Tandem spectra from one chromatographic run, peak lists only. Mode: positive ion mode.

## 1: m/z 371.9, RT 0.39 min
128.8 (93), 258.7 (117), 284.5 (86), 285.7 (41), 354.8 (999), 355.9 (532)

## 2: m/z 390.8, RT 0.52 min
149.0 (811), 166.5 (999), 250.9 (55), 278.7 (380)

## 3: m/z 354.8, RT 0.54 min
147.1 (103), 266.7 (231), 268.9 (65), 284.4 (999)

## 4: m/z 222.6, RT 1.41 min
121.1 (108), 136.9 (229), 138.8 (125), 176.7 (999), 205.2 (482), 206.9 (82), 222.5 (41)

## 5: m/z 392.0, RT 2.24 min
149.0 (999), 150.1 (43), 166.8 (496), 167.7 (58), 260.5 (154), 278.7 (517), 279.9 (77)

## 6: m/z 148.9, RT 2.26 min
44.9 (85), 101.9 (77), 105.0 (70), 116.6 (999), 119.3 (64), 120.8 (427), 129.7 (77), 130.8 (143), 134.5 (443), 138.3 (135)

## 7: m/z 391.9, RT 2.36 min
149.0 (999), 150.2 (42), 166.8 (420), 167.6 (62), 260.4 (118), 278.8 (591), 279.8 (70)

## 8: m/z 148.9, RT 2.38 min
116.7 (999), 120.0 (91), 130.1 (102), 130.8 (48), 133.0 (57), 133.7 (70), 134.6 (628)

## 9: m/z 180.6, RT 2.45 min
105.7 (138), 122.8 (124), 125.2 (88), 144.6 (126), 151.4 (58), 152.9 (60), 162.7 (999)

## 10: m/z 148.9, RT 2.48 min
72.7 (118), 89.8 (221), 116.7 (999), 120.8 (94), 130.3 (257), 134.5 (592), 138.5 (156)

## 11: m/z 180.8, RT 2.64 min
69.9 (122), 74.1 (78), 104.7 (93), 122.8 (174), 124.8 (124), 134.9 (99), 148.4 (88), 152.8 (361), 162.8 (999), 166.6 (401), 180.8 (108)

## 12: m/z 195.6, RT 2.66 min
116.7 (169), 120.9 (106), 125.8 (147), 132.6 (59), 136.7 (140), 148.6 (116), 151.1 (144), 162.9 (809), 163.8 (999), 166.6 (44), 177.1 (245), 177.8 (82), 178.8 (211), 180.6 (430), 181.5 (715), 195.7 (168)

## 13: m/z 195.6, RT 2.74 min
88.7 (269), 95.7 (155), 106.6 (326), 107.7 (477), 124.7 (165), 130.6 (185), 132.9 (608), 138.0 (94), 141.9 (69), 150.8 (306), 160.9 (256), 162.9 (999), 163.7 (606), 166.9 (189), 176.9 (239), 178.7 (185), 180.5 (923), 181.7 (163)

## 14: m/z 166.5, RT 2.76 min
104.8 (358), 119.9 (300), 134.1 (320), 134.8 (56), 137.9 (186), 147.3 (47), 148.7 (999), 151.3 (132), 152.6 (396), 153.4 (73), 166.2 (450)

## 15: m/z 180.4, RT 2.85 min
106.9 (79), 121.6 (51), 124.9 (108), 144.9 (44), 148.7 (57), 153.0 (270), 162.8 (999), 165.6 (54)

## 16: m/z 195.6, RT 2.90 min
88.8 (375), 94.8 (122), 120.7 (52), 132.9 (245), 137.2 (63), 140.8 (69), 150.9 (69), 161.9 (105), 162.8 (899), 163.8 (999), 166.8 (302), 176.6 (77), 177.5 (160), 179.7 (85), 180.4 (241), 181.4 (903), 195.7 (69)

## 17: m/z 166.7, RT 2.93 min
104.7 (126), 108.9 (103), 120.7 (61), 134.7 (128), 148.4 (497), 149.4 (312), 151.4 (200), 152.7 (999), 166.9 (62)

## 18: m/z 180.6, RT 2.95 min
104.9 (325), 117.8 (118), 120.7 (109), 122.8 (131), 148.6 (121), 152.7 (180), 161.8 (76), 162.9 (999), 163.8 (115), 165.8 (149)

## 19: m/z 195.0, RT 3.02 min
88.7 (191), 106.7 (154), 131.0 (73), 132.7 (752), 137.0 (91), 148.7 (113), 150.9 (75), 159.8 (123), 161.6 (50), 162.8 (999), 165.8 (74), 166.7 (186), 175.1 (41), 176.2 (80), 176.9 (376), 179.6 (146), 180.4 (202)

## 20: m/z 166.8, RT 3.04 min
104.6 (43), 110.7 (71), 120.0 (999), 120.9 (146), 130.6 (40), 134.5 (162), 138.6 (52), 147.9 (127), 148.9 (520), 150.0 (61), 152.5 (344), 166.6 (47)

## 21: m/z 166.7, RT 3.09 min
105.0 (94), 120.0 (999), 121.1 (218), 130.3 (46), 131.0 (55), 133.6 (93), 134.7 (65), 148.8 (391), 152.5 (206)

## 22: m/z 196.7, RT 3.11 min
163.0 (89), 163.8 (999), 178.9 (186), 179.7 (81), 181.5 (632)

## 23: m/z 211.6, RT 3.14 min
104.9 (228), 109.9 (113), 116.9 (64), 120.1 (156), 148.9 (999), 166.0 (60), 182.5 (49), 193.1 (96), 194.8 (278), 197.7 (73)

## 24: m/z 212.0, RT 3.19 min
112.9 (100), 149.0 (73), 150.0 (62), 174.4 (63), 193.0 (47), 194.8 (999), 211.9 (68)

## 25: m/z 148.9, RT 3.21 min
100.5 (69), 106.9 (76), 115.8 (86), 116.7 (999), 120.7 (52), 129.6 (134), 134.6 (695), 138.8 (70)

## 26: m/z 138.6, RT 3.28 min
119.8 (607), 120.8 (999), 124.0 (409), 124.6 (222), 138.6 (55)

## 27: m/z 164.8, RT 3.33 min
56.6 (212), 87.0 (104), 102.8 (69), 104.8 (76), 106.0 (112), 114.8 (84), 118.8 (76), 121.7 (104), 133.0 (858), 133.8 (284), 146.4 (107), 149.6 (999), 150.5 (858), 151.3 (152)

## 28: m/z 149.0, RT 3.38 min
104.7 (153), 115.6 (52), 116.7 (999), 129.8 (122), 133.4 (60), 134.6 (769)

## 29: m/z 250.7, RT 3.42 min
149.1 (161), 154.9 (75), 155.9 (138), 165.7 (194), 176.6 (379), 191.1 (136), 192.9 (267), 217.8 (304), 220.7 (132), 224.4 (242), 232.6 (999), 233.3 (148), 234.1 (51), 235.1 (252), 236.6 (615), 238.4 (286), 240.6 (482)

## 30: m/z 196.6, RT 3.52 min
163.7 (999), 164.7 (41), 178.8 (341), 180.7 (84), 181.5 (695)

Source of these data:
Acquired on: LCQ Advantage
Run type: medium control
Treatment: untreated
Dataset: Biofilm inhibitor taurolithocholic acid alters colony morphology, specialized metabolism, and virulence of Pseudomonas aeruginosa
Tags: Bile acids, biofilms, taurolithocholic acid
